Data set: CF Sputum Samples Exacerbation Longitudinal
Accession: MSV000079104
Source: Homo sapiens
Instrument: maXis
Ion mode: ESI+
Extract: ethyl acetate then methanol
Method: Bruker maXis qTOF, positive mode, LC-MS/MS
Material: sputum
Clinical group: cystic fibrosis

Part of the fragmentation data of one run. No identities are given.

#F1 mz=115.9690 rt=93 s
<pre>
(110.976 100)
</pre>

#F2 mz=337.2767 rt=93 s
<pre>
(129.068 47)
(136.077 56)
(166.064 44)
(175.075 43)
(195.112 49)
(202.908 53)
(213.885 50)
(224.897 46)
(230.939 59)
(249.883 43)
(254.878 45)
(256.887 46)
(257.873 51)
(261.031 44)
(263.074 47)
(266.900 48)
(268.893 53)
(269.916 53)
(271.933 50)
(272.879 53)
(274.127 45)
(276.903 67)
(278.105 43)
(281.080 43)
(286.896 58)
(290.902 74)
(294.934 43)
(296.916 43)
(297.895 100)
(305.899 46)
(306.915 51)
(308.899 52)
(309.894 47)
(312.919 61)
(323.225 53)
(332.224 57)
</pre>

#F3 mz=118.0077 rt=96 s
<pre>
(116.934 100)
(117.933 49)
</pre>

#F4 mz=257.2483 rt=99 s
<pre>
(110.982 24)
(114.058 23)
(122.985 21)
(133.979 50)
(140.001 22)
(142.986 28)
(147.931 22)
(152.960 20)
(156.091 26)
(158.927 45)
(166.886 23)
(177.915 26)
(178.937 30)
(181.986 23)
(182.938 25)
(184.913 27)
(191.950 25)
(193.036 20)
(194.913 39)
(195.936 24)
(196.921 22)
(196.946 26)
(198.920 32)
(200.927 60)
(202.951 23)
(216.927 24)
(218.938 100)
(221.943 21)
(229.074 26)
(230.938 22)
(234.945 36)
(236.953 55)
(238.894 20)
(238.949 30)
(252.951 27)
(254.962 21)
</pre>

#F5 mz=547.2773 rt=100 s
<pre>
(101.072 44)
(115.966 45)
(152.954 42)
(167.082 51)
(173.131 100)
(212.106 40)
(214.118 51)
(240.113 48)
(241.077 61)
(266.121 47)
(270.154 51)
(288.137 50)
(311.139 39)
(329.180 54)
(330.149 91)
(341.892 48)
(351.911 45)
(353.911 43)
(387.347 44)
(398.849 63)
(408.828 46)
(424.828 43)
(424.860 42)
(426.996 44)
(427.827 40)
(433.486 44)
(435.352 47)
(443.177 56)
(445.312 65)
(451.499 49)
(451.871 45)
(458.243 55)
(465.197 37)
(487.821 38)
(502.809 40)
(517.942 40)
</pre>

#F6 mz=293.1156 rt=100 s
<pre>
(102.059 33)
(116.962 35)
(119.084 31)
(120.084 31)
(121.081 33)
(134.939 31)
(152.957 56)
(166.090 100)
(186.098 35)
(186.921 31)
(209.018 39)
(215.887 35)
(221.926 38)
(222.947 34)
(229.053 35)
(229.912 37)
(230.921 30)
(232.105 33)
(233.898 36)
(234.918 36)
(235.166 34)
(242.923 43)
(248.943 34)
(250.098 42)
(251.919 76)
(252.887 33)
(257.969 34)
(259.894 48)
(260.112 31)
(260.921 48)
(261.922 45)
(263.881 32)
(268.907 38)
(269.920 51)
(275.976 31)
(286.070 31)
</pre>

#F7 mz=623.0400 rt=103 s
<pre>
(107.971 10)
(228.072 10)
(274.928 11)
(290.012 7)
(299.146 11)
(329.134 9)
(331.029 12)
(347.219 9)
(370.887 6)
(378.778 10)
(393.967 8)
(395.989 13)
(401.788 7)
(413.990 7)
(428.309 10)
(433.830 10)
(436.832 10)
(447.857 7)
(448.864 7)
(456.001 13)
(457.966 10)
(469.887 12)
(471.835 9)
(477.984 10)
(490.995 8)
(504.819 11)
(506.331 9)
(508.784 7)
(513.107 12)
(518.187 8)
(540.011 51)
(555.485 10)
(558.029 8)
(579.746 8)
(602.033 8)
(623.043 100)
</pre>

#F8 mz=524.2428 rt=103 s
<pre>
(115.053 22)
(136.078 100)
(164.075 27)
(186.992 20)
(188.025 27)
(196.025 26)
(213.050 45)
(218.912 22)
(231.064 81)
(231.091 23)
(233.086 20)
(248.091 86)
(249.163 62)
(265.983 25)
(266.133 20)
(331.923 27)
(340.877 21)
(347.835 24)
(348.998 27)
(372.345 23)
(391.822 21)
(406.044 26)
(407.292 30)
(407.829 22)
(408.486 27)
(408.836 21)
(411.847 35)
(415.506 25)
(418.811 21)
(420.776 22)
(420.846 27)
(424.992 30)
(431.086 30)
(431.809 24)
(464.317 28)
(465.794 28)
</pre>

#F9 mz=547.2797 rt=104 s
<pre>
(101.072 16)
(116.969 25)
(125.071 17)
(134.942 16)
(155.120 22)
(167.084 15)
(173.131 100)
(174.134 15)
(175.138 17)
(195.079 18)
(201.130 34)
(202.128 14)
(213.086 14)
(218.151 32)
(240.099 16)
(241.077 17)
(242.096 17)
(258.110 27)
(312.124 17)
(320.828 22)
(329.152 36)
(329.187 32)
(330.138 18)
(337.308 19)
(350.814 17)
(357.323 18)
(362.874 14)
(367.144 16)
(368.870 17)
(377.865 17)
(381.817 18)
(420.242 21)
(469.788 15)
(469.831 19)
(503.983 15)
(529.199 16)
</pre>

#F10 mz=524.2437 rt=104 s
<pre>
(95.017 24)
(133.061 55)
(136.078 55)
(137.077 46)
(171.043 22)
(184.110 21)
(213.057 24)
(226.120 21)
(249.163 100)
(250.185 23)
(251.105 42)
(277.159 23)
(279.100 69)
(312.914 29)
(335.122 23)
(339.970 25)
(344.358 23)
(348.864 26)
(350.859 27)
(358.912 25)
(361.337 22)
(379.945 26)
(381.825 22)
(389.996 32)
(391.066 29)
(395.989 22)
(399.378 31)
(407.837 38)
(413.901 22)
(421.156 26)
(423.782 26)
(426.865 25)
(431.491 23)
(432.852 27)
(459.812 22)
(468.809 25)
</pre>

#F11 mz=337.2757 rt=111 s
<pre>
(134.938 28)
(179.077 27)
(187.101 30)
(206.928 29)
(207.946 32)
(216.935 28)
(220.922 31)
(225.902 25)
(229.949 26)
(232.973 30)
(234.900 32)
(240.914 31)
(243.913 25)
(252.932 26)
(254.872 46)
(257.081 26)
(258.043 28)
(258.886 72)
(260.919 27)
(261.887 26)
(261.935 25)
(267.912 23)
(269.899 29)
(269.942 24)
(275.888 26)
(276.896 28)
(284.937 26)
(286.882 27)
(290.904 100)
(291.899 27)
(295.748 27)
(299.912 29)
(303.901 28)
(310.917 24)
(321.899 26)
(329.892 25)
</pre>

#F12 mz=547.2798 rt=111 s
<pre>
(101.072 22)
(131.125 13)
(168.985 13)
(173.131 100)
(174.134 19)
(201.086 16)
(201.127 52)
(213.090 16)
(214.156 13)
(215.089 12)
(219.105 18)
(230.113 20)
(240.096 12)
(241.088 41)
(242.098 12)
(242.153 12)
(243.158 12)
(258.117 43)
(259.115 20)
(266.146 13)
(311.141 12)
(329.156 46)
(329.181 22)
(330.136 28)
(330.196 13)
(347.161 12)
(371.846 13)
(371.900 14)
(388.904 19)
(402.486 12)
(419.829 14)
(451.270 13)
(457.796 13)
(458.226 13)
(461.324 18)
(498.476 12)
</pre>

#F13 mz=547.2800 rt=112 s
<pre>
(101.072 52)
(115.959 10)
(131.011 14)
(138.051 11)
(173.131 100)
(174.134 13)
(201.090 17)
(201.126 54)
(212.106 27)
(213.093 11)
(218.151 16)
(230.119 19)
(240.099 14)
(241.088 16)
(242.156 18)
(257.120 13)
(258.114 17)
(311.163 11)
(312.124 16)
(329.149 45)
(329.185 38)
(329.914 15)
(331.155 11)
(347.156 15)
(354.867 13)
(358.193 10)
(364.932 12)
(366.363 14)
(395.486 10)
(415.855 10)
(416.862 11)
(428.219 12)
(443.001 10)
(468.758 11)
(473.176 10)
(483.811 10)
</pre>

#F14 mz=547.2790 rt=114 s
<pre>
(101.071 52)
(102.057 14)
(128.109 14)
(129.066 13)
(131.116 14)
(173.130 100)
(173.158 15)
(195.083 24)
(201.125 33)
(218.154 21)
(230.112 29)
(241.085 47)
(242.083 13)
(242.154 13)
(258.115 36)
(267.143 13)
(270.154 14)
(271.123 16)
(285.139 13)
(297.074 16)
(310.104 26)
(317.852 16)
(329.151 40)
(329.188 22)
(331.155 25)
(354.181 13)
(368.882 17)
(399.199 14)
(418.844 16)
(428.857 15)
(430.867 14)
(432.864 14)
(433.312 15)
(458.214 13)
(465.948 15)
(500.295 14)
</pre>

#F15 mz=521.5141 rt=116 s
<pre>
(269.912 41)
(323.884 41)
(336.121 36)
(340.892 44)
(344.890 44)
(348.990 39)
(355.816 44)
(356.364 44)
(374.325 40)
(381.891 47)
(386.987 38)
(388.006 49)
(388.853 39)
(398.794 37)
(402.351 48)
(402.830 42)
(404.497 39)
(406.288 46)
(407.055 42)
(417.846 42)
(423.336 36)
(425.858 42)
(434.863 42)
(435.340 41)
(442.481 77)
(442.716 38)
(444.855 40)
(449.969 42)
(451.503 90)
(480.494 36)
(481.817 38)
(498.500 100)
(499.525 40)
(499.988 58)
(507.504 64)
(519.016 38)
</pre>

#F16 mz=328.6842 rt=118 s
<pre>
(110.073 85)
(118.001 45)
(152.059 53)
(180.008 47)
(180.094 55)
(186.128 45)
(231.070 45)
(232.042 45)
(235.083 65)
(239.148 71)
(243.925 50)
(243.994 46)
(244.921 88)
(249.068 46)
(249.097 54)
(254.902 48)
(259.904 50)
(261.935 52)
(263.912 54)
(266.132 47)
(267.075 48)
(268.913 45)
(269.921 91)
(270.914 56)
(272.893 50)
(274.938 47)
(280.913 56)
(284.893 47)
(285.936 100)
(288.925 49)
(290.063 65)
(299.923 69)
(302.906 57)
(312.911 75)
(316.080 65)
(326.924 50)
</pre>

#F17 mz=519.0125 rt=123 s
<pre>
(97.104 51)
(149.022 39)
(211.141 45)
(273.126 43)
(292.907 44)
(348.860 39)
(361.878 47)
(363.106 40)
(365.865 43)
(374.845 43)
(389.820 41)
(391.321 46)
(395.850 47)
(404.493 64)
(405.290 45)
(407.067 40)
(407.842 50)
(410.862 40)
(415.324 51)
(419.320 48)
(422.039 43)
(441.294 39)
(442.277 41)
(442.488 50)
(451.487 40)
(466.305 48)
(471.887 40)
(476.750 48)
(480.476 50)
(480.493 40)
(498.495 100)
(498.791 43)
(498.998 75)
(499.752 44)
(503.889 42)
(510.505 42)
</pre>

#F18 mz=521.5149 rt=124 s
<pre>
(294.906 34)
(352.841 41)
(362.014 35)
(363.880 40)
(380.263 42)
(382.319 36)
(398.361 40)
(398.925 38)
(410.479 37)
(411.908 39)
(412.975 33)
(424.483 38)
(426.844 35)
(434.916 49)
(440.863 38)
(442.486 43)
(442.993 36)
(444.448 34)
(449.809 31)
(451.488 100)
(451.981 73)
(452.798 42)
(457.864 41)
(460.491 36)
(466.864 45)
(469.318 33)
(480.501 41)
(480.987 37)
(488.832 33)
(489.505 33)
(491.767 36)
(498.494 44)
(499.192 45)
(500.491 31)
(507.496 31)
(507.996 46)
</pre>

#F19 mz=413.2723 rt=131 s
<pre>
(120.078 55)
(229.086 43)
(243.137 43)
(256.886 56)
(257.883 44)
(267.140 46)
(273.844 50)
(281.895 43)
(284.877 51)
(292.901 47)
(293.906 49)
(298.124 45)
(302.920 58)
(310.770 48)
(314.865 73)
(316.859 93)
(320.908 65)
(321.882 43)
(330.876 57)
(332.862 63)
(333.878 50)
(335.869 45)
(336.877 49)
(337.381 63)
(338.120 63)
(345.871 51)
(350.878 55)
(352.876 77)
(353.930 44)
(357.861 56)
(360.248 51)
(369.375 63)
(370.889 100)
(371.877 43)
(379.821 43)
(390.877 50)
</pre>

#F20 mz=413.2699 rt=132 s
<pre>
(181.056 45)
(198.931 47)
(200.949 41)
(229.077 40)
(235.862 40)
(253.083 60)
(261.919 45)
(266.900 49)
(269.922 43)
(272.873 45)
(274.903 48)
(278.892 40)
(283.005 38)
(289.866 45)
(292.902 43)
(293.909 40)
(297.901 55)
(310.872 44)
(310.914 39)
(316.853 55)
(329.379 43)
(329.842 40)
(330.905 40)
(332.377 40)
(332.868 42)
(334.875 100)
(337.882 43)
(352.876 79)
(362.283 40)
(368.362 42)
(368.920 41)
(370.890 68)
(372.896 56)
(374.845 49)
(382.895 40)
(403.861 38)
</pre>

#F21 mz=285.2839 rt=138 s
<pre>
(97.995 43)
(107.049 42)
(140.928 47)
(147.044 36)
(152.957 52)
(156.031 39)
(158.931 36)
(166.003 42)
(169.104 42)
(182.932 42)
(193.899 36)
(194.909 54)
(202.897 42)
(214.899 36)
(215.891 44)
(217.081 45)
(217.885 35)
(220.860 43)
(220.913 42)
(220.940 44)
(231.893 45)
(232.886 47)
(232.967 35)
(233.934 38)
(238.919 44)
(243.900 58)
(243.922 41)
(249.905 48)
(250.868 34)
(252.953 47)
(260.925 100)
(262.932 36)
(264.913 36)
(276.114 45)
(279.917 43)
(280.947 38)
</pre>

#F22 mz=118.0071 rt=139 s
<pre>
(97.999 100)
(113.963 94)
(115.947 94)
</pre>

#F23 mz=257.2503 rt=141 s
<pre>
(101.947 23)
(106.964 31)
(124.939 19)
(124.975 41)
(139.004 20)
(140.919 18)
(152.952 22)
(157.916 31)
(158.928 24)
(169.925 17)
(173.929 16)
(181.986 20)
(183.918 18)
(185.908 18)
(188.979 23)
(191.939 26)
(198.921 36)
(201.002 23)
(202.934 23)
(208.926 19)
(210.951 19)
(212.975 30)
(215.048 23)
(216.933 100)
(217.982 23)
(218.934 30)
(223.997 17)
(225.883 16)
(230.939 19)
(234.944 30)
(236.947 33)
(242.055 21)
(250.934 21)
(250.975 19)
(252.955 17)
(254.954 21)
</pre>

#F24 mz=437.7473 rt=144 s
<pre>
(127.092 54)
(127.976 58)
(129.098 61)
(133.083 47)
(155.083 100)
(162.993 45)
(214.931 53)
(244.133 49)
(252.136 59)
(284.954 49)
(296.882 51)
(303.193 46)
(310.872 49)
(312.904 46)
(324.898 55)
(328.888 50)
(330.942 47)
(333.361 47)
(334.871 45)
(337.406 72)
(345.160 50)
(346.889 54)
(348.388 56)
(349.835 45)
(357.861 52)
(358.999 58)
(360.426 55)
(360.881 67)
(361.216 56)
(366.874 50)
(382.229 50)
(384.045 57)
(389.269 59)
(405.374 46)
(409.244 55)
(425.768 45)
</pre>

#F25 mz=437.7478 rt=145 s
<pre>
(107.038 41)
(113.131 41)
(127.088 80)
(155.083 100)
(181.104 41)
(188.924 37)
(252.140 34)
(280.940 41)
(283.195 33)
(288.908 45)
(291.858 33)
(299.862 48)
(305.875 33)
(312.196 35)
(312.844 38)
(316.898 35)
(320.915 38)
(332.987 41)
(333.404 33)
(336.893 41)
(338.863 37)
(340.367 37)
(346.404 35)
(347.813 35)
(350.874 47)
(354.834 54)
(355.426 43)
(358.863 38)
(362.871 37)
(368.897 34)
(372.918 34)
(373.425 40)
(380.244 45)
(387.841 50)
(407.891 35)
(409.230 35)
</pre>

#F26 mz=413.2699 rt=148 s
<pre>
(110.078 37)
(127.098 56)
(149.138 37)
(171.056 41)
(205.200 45)
(227.105 38)
(248.105 42)
(269.918 38)
(279.005 47)
(292.912 39)
(299.328 40)
(300.966 39)
(306.153 37)
(311.841 37)
(313.887 41)
(314.850 37)
(315.862 37)
(317.863 44)
(318.860 41)
(336.880 37)
(338.680 39)
(340.877 40)
(343.919 62)
(350.876 60)
(351.873 61)
(352.884 45)
(353.870 58)
(355.881 43)
(358.890 45)
(364.860 42)
(368.889 70)
(370.886 100)
(375.860 42)
(389.896 38)
(390.900 44)
(391.837 48)
</pre>

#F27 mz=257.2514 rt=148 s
<pre>
(97.961 30)
(101.951 30)
(124.976 41)
(133.982 33)
(136.952 30)
(150.945 28)
(158.931 27)
(163.004 29)
(169.079 38)
(177.893 26)
(181.908 27)
(185.911 29)
(187.932 27)
(190.042 32)
(190.901 26)
(192.964 32)
(194.912 37)
(196.907 28)
(198.919 100)
(200.926 71)
(200.951 34)
(201.928 50)
(211.002 33)
(212.924 32)
(216.933 33)
(218.941 92)
(219.905 27)
(221.932 35)
(231.936 27)
(235.944 28)
(236.949 63)
(238.947 48)
(251.013 30)
(252.957 28)
(253.954 35)
(254.966 32)
</pre>

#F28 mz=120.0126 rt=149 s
<pre>
(75.518 13)
(105.069 48)
(116.933 100)
</pre>

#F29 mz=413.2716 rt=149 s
<pre>
(110.074 40)
(136.077 51)
(167.100 47)
(184.089 45)
(199.032 41)
(233.104 47)
(254.157 42)
(266.068 44)
(274.912 45)
(275.952 44)
(276.904 87)
(279.059 42)
(302.899 55)
(310.922 76)
(314.846 41)
(320.889 39)
(323.878 50)
(327.846 46)
(332.101 39)
(334.866 100)
(338.878 43)
(338.922 41)
(347.865 41)
(347.891 44)
(350.375 47)
(352.863 54)
(352.884 40)
(355.339 58)
(360.260 55)
(365.373 44)
(367.179 40)
(368.370 47)
(368.862 53)
(370.885 77)
(371.898 42)
(388.888 40)
</pre>

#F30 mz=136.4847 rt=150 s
<pre>
(88.954 51)
(106.063 40)
(106.960 49)
(116.929 41)
(117.929 32)
(122.018 36)
(133.981 60)
(134.100 39)
(134.944 100)
(134.977 42)
</pre>
